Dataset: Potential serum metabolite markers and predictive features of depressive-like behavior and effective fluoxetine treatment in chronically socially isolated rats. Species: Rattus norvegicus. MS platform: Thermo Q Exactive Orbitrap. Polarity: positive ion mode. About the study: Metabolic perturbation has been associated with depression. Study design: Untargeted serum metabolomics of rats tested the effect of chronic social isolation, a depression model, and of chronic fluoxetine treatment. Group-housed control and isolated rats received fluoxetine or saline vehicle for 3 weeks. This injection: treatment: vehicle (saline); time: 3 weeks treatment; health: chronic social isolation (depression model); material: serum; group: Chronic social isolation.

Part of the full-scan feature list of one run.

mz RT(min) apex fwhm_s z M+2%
177.1021 14.24 2.8e4 69 - -
118.0819 14.24 2.6e4 36 - -
165.0099 14.24 2.5e4 135 - -
128.0618 14.24 2.3e4 79 - -
114.0661 14.29 1.1e6 76 - -
221.1103 14.29 9.1e5 300 1 -
72.0808 14.29 6.7e5 132 1 -
166.0860 14.29 5.9e5 99 1 -
74.0600 14.29 5.5e5 27 - -
120.0654 14.29 4.9e5 23 1 -
120.0806 14.29 4.7e5 26 1 -
60.0558 14.29 4.6e5 33 - -
76.0393 14.29 3.9e5 20 - -
70.0652 14.29 3.7e5 53 - -
150.0581 14.29 3.7e5 76 1 -
133.1051 14.29 2.7e5 93 1 -
139.1189 14.29 2.6e5 195 - -
60.0446 14.29 2.4e5 30 - -
122.0842 14.29 1.5e5 109 - -
239.0691 14.29 1.2e5 13 - -
176.1133 14.29 8.0e4 93 - -
160.0755 14.29 8.0e4 36 - -
133.0316 14.29 7.2e4 96 - -
254.0936 14.29 6.7e4 165 - -
161.1282 14.29 6.5e4 20 - -
222.0677 14.29 6.4e4 208 - -
238.1113 14.29 5.9e4 132 - -
140.0704 14.29 5.6e4 109 - -
154.0496 14.29 5.5e4 103 - -
169.0969 14.29 5.3e4 43 - -
254.1494 14.29 5.3e4 13 - -
88.0505 14.29 5.1e4 115 - -
143.0813 14.29 5.0e4 264 - -
168.0653 14.29 4.5e4 79 - -
351.1576 14.29 4.2e4 17 - -
136.0480 14.29 3.4e4 46 - -
86.0234 14.29 2.9e4 122 - -
202.1072 14.29 2.8e4 66 - -
256.1750 14.29 2.4e4 112 - -
128.0816 14.29 2.3e4 99 - -
224.0648 14.29 2.3e4 122 - -
104.0527 14.29 2.1e4 69 - -
192.1017 14.35 4.0e4 99 - -
239.1385 14.35 3.7e4 13 - -
201.1020 14.35 3.1e4 83 - -
162.0911 14.35 3.0e4 132 - -
182.0091 14.35 2.5e4 20 - -
229.1292 14.46 1.6e6 16 1 -
251.1110 14.46 2.0e5 13 - -
296.1269 14.46 1.8e5 13 - -
273.0928 14.46 9.6e4 13 - -
144.9820 14.51 7.5e5 66 - -
187.1439 14.51 4.3e5 16 - -
133.1334 14.51 3.8e5 16 - -
135.0026 14.51 1.1e5 102 - -
142.1225 14.51 7.5e4 60 - -
170.0921 14.51 6.5e4 13 - -
227.1750 14.51 6.2e4 13 - -
250.1772 14.51 5.5e4 96 - -
87.0997 14.51 4.4e4 106 - -
209.1269 14.51 4.3e4 26 - -
209.9458 14.51 3.2e4 59 - -
188.0703 14.51 2.6e4 115 - -
201.9906 14.51 2.4e4 96 - -
107.9667 14.62 4.0e4 92 - -
811.6006 14.62 2.9e4 83 - -
133.0630 14.62 2.4e4 49 - -
115.0540 14.62 2.3e4 128 - -
100.0789 14.62 2.2e4 66 - -
122.0711 14.62 2.0e4 20 - -
180.0863 14.68 5.3e5 13 - -
120.0654 14.68 4.1e5 109 - -
162.0758 14.68 3.4e5 13 - -
255.1333 14.68 3.2e5 40 - -
172.1077 14.68 1.8e5 13 - -
124.0887 14.68 1.4e5 36 - -
217.1542 14.68 1.1e5 23 - -
126.0548 14.68 6.9e4 225 - -
83.0549 14.68 6.2e4 46 - -
80.9479 14.68 5.7e4 73 - -
202.0683 14.68 5.4e4 10 - -
460.2500 14.68 3.9e4 13 - -
216.9224 14.68 2.9e4 66 - -
205.0970 14.68 2.7e4 99 - -
145.0492 14.68 2.5e4 13 - -
85.0283 14.68 2.5e4 26 - -
717.3496 14.68 2.2e4 13 - -
176.1068 14.68 2.2e4 33 - -
82.9448 14.68 2.0e4 89 - -
199.1187 14.73 2.4e5 13 - -
83.0659 14.73 4.2e4 20 - -
198.1235 14.79 1.1e6 13 - -
220.1054 14.79 3.5e5 13 - -
154.1337 14.79 3.1e5 13 - -
260.1600 14.84 2.2e5 17 - -
266.1857 14.84 1.3e5 17 - -
83.0718 14.84 2.9e4 92 - -
75.0553 14.84 2.3e4 119 - -
83.0575 14.90 4.4e5 36 - -
225.1318 14.90 3.3e5 13 - -
204.1472 14.90 2.5e5 13 - -
158.1286 14.90 1.7e5 17 - -
247.1135 14.90 9.1e4 13 - -
238.1089 14.90 4.3e4 82 - -
256.1367 14.90 4.1e4 33 - -
284.3305 14.90 3.9e4 161 - -
121.9743 14.90 2.1e4 30 - -
404.1743 14.95 1.1e5 17 - -
884.4540 14.95 1.1e5 13 - -
884.7052 14.95 1.0e5 13 - -
223.9880 14.95 9.6e4 128 - -
212.1390 14.95 5.4e4 33 - -
74.0600 15.01 4.9e5 26 - -
270.9772 15.01 3.2e4 66 - -
147.0843 15.01 2.5e4 96 - -
109.0714 15.01 2.4e4 69 - -
217.1543 15.07 1.3e5 13 - -
114.0661 15.12 9.5e5 59 - -
197.1031 15.12 5.5e5 13 - -
130.1589 15.12 5.2e5 20 - -
83.0579 15.12 4.6e5 46 - -
83.0579 15.12 4.3e5 63 - -
120.0806 15.12 3.3e5 13 - -
70.0651 15.12 3.1e5 86 - -
180.0864 15.12 2.5e5 17 - -
219.0849 15.12 1.9e5 13 - -
124.0887 15.12 1.6e5 53 - -
247.1395 15.12 1.1e5 10 - -
211.1187 15.12 9.8e4 13 - -
206.1139 15.12 8.8e4 17 - -
110.0712 15.12 7.7e4 17 - -
380.2549 15.12 3.3e4 135 - -
121.0646 15.12 2.7e4 132 - -
238.0818 15.12 2.1e4 63 - -
242.1023 15.12 2.1e4 23 - -
276.1548 15.17 2.6e5 17 - -
228.0967 15.17 2.7e4 26 - -
225.1229 15.23 5.3e5 16 1 -
219.1336 15.23 2.7e5 13 - -
288.1183 15.23 5.9e4 13 - -
240.1701 15.23 5.2e4 13 - -
247.1047 15.23 2.6e4 13 - -
133.0630 15.23 2.1e4 16 - -
123.0853 15.28 1.6e6 208 - -
74.0600 15.28 5.9e5 43 1 -
216.1452 15.28 2.2e5 16 - -
223.0744 15.28 1.5e5 16 - -
317.1812 15.28 1.2e5 16 - -
108.5762 15.28 1.2e5 13 - -
221.0918 15.28 2.3e4 16 - -
152.1069 15.28 2.1e4 99 - -
241.0306 15.34 6.9e5 13 - -
143.1177 15.34 5.2e5 13 - -
196.1533 15.34 4.5e5 13 - -
279.6855 15.34 4.1e5 16 2 -
249.0447 15.34 3.6e5 13 - -
210.1209 15.34 2.4e5 13 - -
245.0376 15.34 1.9e5 13 - -
239.1385 15.34 1.6e5 13 - -
285.1187 15.34 1.2e5 13 - -
94.0449 15.34 7.1e4 46 - -
232.1027 15.34 7.0e4 13 - -
141.0507 15.34 2.8e4 36 - -
180.0654 15.34 2.8e4 115 - -
151.0350 15.39 1.3e6 56 1 13
203.1388 15.39 1.3e5 16 - -
260.1962 15.39 5.8e4 16 - -
170.0408 15.39 3.5e4 59 - -
155.9737 15.39 3.0e4 119 - -
188.1273 15.39 3.0e4 23 - -
368.4240 15.39 2.6e4 76 - -
152.9946 15.39 2.5e4 89 - -
168.0765 15.45 2.4e5 26 - -
123.0401 15.45 2.2e5 53 - -
152.0358 15.45 1.4e5 56 - -
244.1287 15.45 6.9e4 16 - -
232.1651 15.45 5.1e4 13 - -
259.1395 15.50 1.8e5 13 - -
110.0081 15.50 4.7e4 56 - -
206.0771 15.50 4.0e4 53 - -
166.0642 15.50 3.6e4 36 - -
288.2023 15.56 7.8e5 13 - -
192.0615 15.56 2.5e5 59 - -
393.2966 15.56 5.3e4 96 - -
202.1546 15.56 3.9e4 20 - -
194.0591 15.56 3.8e4 56 - -
169.0456 15.56 3.1e4 43 - -
413.2649 15.56 2.5e4 89 - -
257.3026 15.56 2.5e4 86 - -
164.0666 15.61 1.6e5 63 - -
83.0685 15.61 1.0e5 36 - -
83.0514 15.61 7.7e4 33 - -
189.0730 15.61 4.4e4 56 - -
112.1119 15.61 2.0e4 96 - -
144.9819 15.67 7.6e5 33 - -
165.0507 15.67 4.1e5 56 1 16
304.1608 15.67 3.8e5 16 - -
141.1132 15.67 3.6e5 39 - -
146.1650 15.67 2.6e5 59 1 -
246.1442 15.67 1.8e5 16 - -
